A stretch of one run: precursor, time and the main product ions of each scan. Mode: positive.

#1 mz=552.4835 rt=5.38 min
[83.093,4] [535.435,13] [535.445,17] [535.458,26] [535.471,13] [552.481,100] [552.491,78]

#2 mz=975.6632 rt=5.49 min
[59.060,4] [975.656,87] [975.669,100]

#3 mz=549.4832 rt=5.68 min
[540.900,15] [541.403,15] [549.477,63] [549.484,100] [549.490,59]

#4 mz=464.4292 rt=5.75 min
[74.096,19] [431.088,14] [447.114,33] [447.386,33] [447.397,100] [447.406,62] [447.412,52] [464.427,38] [464.433,48]

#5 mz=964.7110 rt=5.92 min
[604.301,7] [718.690,7] [861.052,7] [874.228,7] [875.415,7] [901.101,7] [902.544,7] [902.735,7] [902.803,7] [903.979,7] [904.387,7] [904.854,15] [905.046,7] [913.289,7] [964.697,100] [964.710,78] [964.724,69]

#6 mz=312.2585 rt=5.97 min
[245.224,51] [263.232,51] [263.237,100] [263.241,100] [295.251,51] [295.258,67] [295.265,67]

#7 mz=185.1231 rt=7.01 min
[81.040,24] [84.079,49] [84.083,100] [143.119,49] [167.105,49]

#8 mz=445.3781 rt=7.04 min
[59.063,58] [428.378,44] [428.387,58] [428.399,86] [429.089,44] [445.379,100]

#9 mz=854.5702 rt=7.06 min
[184.073,8] [854.564,100] [854.577,54]

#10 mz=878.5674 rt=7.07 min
[184.071,8] [878.558,70] [878.571,100] [878.579,56]

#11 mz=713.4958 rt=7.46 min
[59.061,5] [373.137,5] [654.388,5] [654.439,5] [675.541,5] [683.257,5] [713.491,100] [713.503,69]

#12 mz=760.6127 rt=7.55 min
[701.548,14] [702.543,100] [702.562,68] [702.570,61] [702.581,57] [702.588,25] [760.604,64] [760.612,49] [760.623,39]

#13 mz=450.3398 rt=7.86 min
[59.060,23] [59.068,31] [59.078,4] [59.083,4] [60.068,4] [161.125,4] [450.334,100] [450.343,82]

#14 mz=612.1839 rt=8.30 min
[126.093,4] [357.085,9] [612.183,100] [612.190,45]

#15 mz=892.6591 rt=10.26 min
[834.583,69] [834.600,53] [892.655,100] [892.668,69]

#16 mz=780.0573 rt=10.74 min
[758.216,12] [760.559,12] [760.567,29] [760.579,65] [760.602,29] [780.048,100] [780.056,96]

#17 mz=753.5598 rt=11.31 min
[231.131,4] [253.285,4] [356.168,4] [362.276,4] [362.327,4] [363.188,4] [364.287,4] [391.289,4] [570.482,4] [594.497,4] [612.511,4] [718.258,4] [753.552,100] [753.563,50] [753.571,50]

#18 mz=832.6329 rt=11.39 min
[774.584,23] [774.608,17] [832.623,48] [832.631,61] [832.639,100]

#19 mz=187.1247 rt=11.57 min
[60.048,4] [88.020,14] [104.992,9] [105.028,9] [145.097,23] [169.968,14] [187.126,100]

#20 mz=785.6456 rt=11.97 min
[184.087,5] [747.610,11] [785.640,100] [785.648,56]

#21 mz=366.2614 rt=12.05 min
[59.067,2] [88.113,55] [88.117,41] [88.119,20] [331.248,5] [366.259,100]

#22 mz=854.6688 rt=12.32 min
[796.524,9] [796.592,34] [796.608,82] [796.616,100] [796.628,52] [796.636,43] [796.648,22] [854.658,69] [854.666,62]

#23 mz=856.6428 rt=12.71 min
[616.506,6] [785.627,27] [785.639,27] [785.678,20] [798.614,13] [856.641,100] [856.653,99]

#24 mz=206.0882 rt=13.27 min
[94.042,4] [146.909,13] [146.916,13] [149.021,39] [149.025,39] [150.020,26] [150.025,100] [150.030,57] [206.089,13]

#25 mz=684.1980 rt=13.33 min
[429.089,10] [684.191,90] [684.198,100] [684.206,65]

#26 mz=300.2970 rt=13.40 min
[133.083,10] [177.113,16] [239.149,10] [240.990,10] [283.170,90] [283.175,100] [283.185,63] [283.263,10] [283.863,5] [300.295,21] [300.300,16]

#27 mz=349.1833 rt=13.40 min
[84.079,5] [349.181,100] [349.187,78]

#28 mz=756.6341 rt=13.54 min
[576.538,13] [738.605,32] [738.620,59] [738.628,45] [738.643,45] [756.626,79] [756.634,100]

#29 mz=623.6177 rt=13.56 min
[59.063,14] [623.611,82] [623.625,100]

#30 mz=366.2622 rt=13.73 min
[88.113,79] [366.259,100] [366.267,71]

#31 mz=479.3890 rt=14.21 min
[59.065,5] [88.111,25] [88.114,35] [88.117,40] [89.121,15] [479.388,60] [479.394,100]

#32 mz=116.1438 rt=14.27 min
[72.085,1] [74.098,14] [116.144,100]

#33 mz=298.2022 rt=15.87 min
[54.041,20] [127.091,39] [191.179,39] [224.245,39] [248.240,100] [248.253,80] [266.246,61] [266.250,80] [281.250,20] [282.047,20] [298.205,61]

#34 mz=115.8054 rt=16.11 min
[72.085,5] [74.099,100]

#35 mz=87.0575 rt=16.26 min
[58.072,2] [59.055,6] [59.062,4] [59.070,4] [69.066,2] [69.071,2] [69.076,2] [87.056,100] [87.059,65]

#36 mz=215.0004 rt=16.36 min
[59.060,33] [59.066,25] [156.950,25] [157.024,25] [173.091,25] [173.095,25] [214.997,58] [215.001,100]

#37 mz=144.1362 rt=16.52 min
[59.061,9] [60.046,18] [60.052,14] [74.097,9] [88.112,9] [102.086,18] [102.092,27] [102.128,9] [144.135,77] [144.138,100]

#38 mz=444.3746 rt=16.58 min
[59.062,47] [427.361,23] [427.367,39] [427.376,62] [444.368,100] [444.377,100]

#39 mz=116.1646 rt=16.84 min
[72.083,5] [74.098,100]

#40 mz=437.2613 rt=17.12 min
[181.019,12] [181.030,12] [377.128,12] [437.255,90] [437.261,44] [437.267,100]

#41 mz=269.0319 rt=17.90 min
[104.994,40] [105.027,40] [186.989,40] [186.993,87] [269.032,100]

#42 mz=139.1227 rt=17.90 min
[69.038,4] [69.073,4] [83.048,4] [97.052,4] [97.075,18] [97.079,11] [97.984,4] [97.997,4] [139.121,100] [139.126,52]

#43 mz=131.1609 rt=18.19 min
[57.075,4] [58.070,4] [74.095,4] [75.103,4] [76.081,4] [89.035,4] [95.081,4] [102.061,4] [131.158,50] [131.162,100]

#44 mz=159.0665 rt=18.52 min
[54.985,8] [97.064,9] [98.970,26] [98.975,52] [98.977,100] [99.981,9]

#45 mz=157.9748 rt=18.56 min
[98.973,50] [98.976,100] [98.980,42] [99.034,3] [139.997,8] [157.971,8]

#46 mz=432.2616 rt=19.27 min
[84.083,8] [415.233,16] [415.245,25] [415.254,51] [415.259,33] [432.259,43] [432.267,100]

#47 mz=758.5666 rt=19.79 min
[147.071,5] [696.887,10] [758.562,75] [758.570,100] [758.578,55]

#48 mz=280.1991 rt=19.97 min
[149.022,100] [149.027,83] [150.026,93] [150.029,93] [205.087,36] [206.088,78]

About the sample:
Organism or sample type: Homo sapiens
Preparation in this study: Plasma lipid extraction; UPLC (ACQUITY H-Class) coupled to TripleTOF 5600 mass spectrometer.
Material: plasma
Project: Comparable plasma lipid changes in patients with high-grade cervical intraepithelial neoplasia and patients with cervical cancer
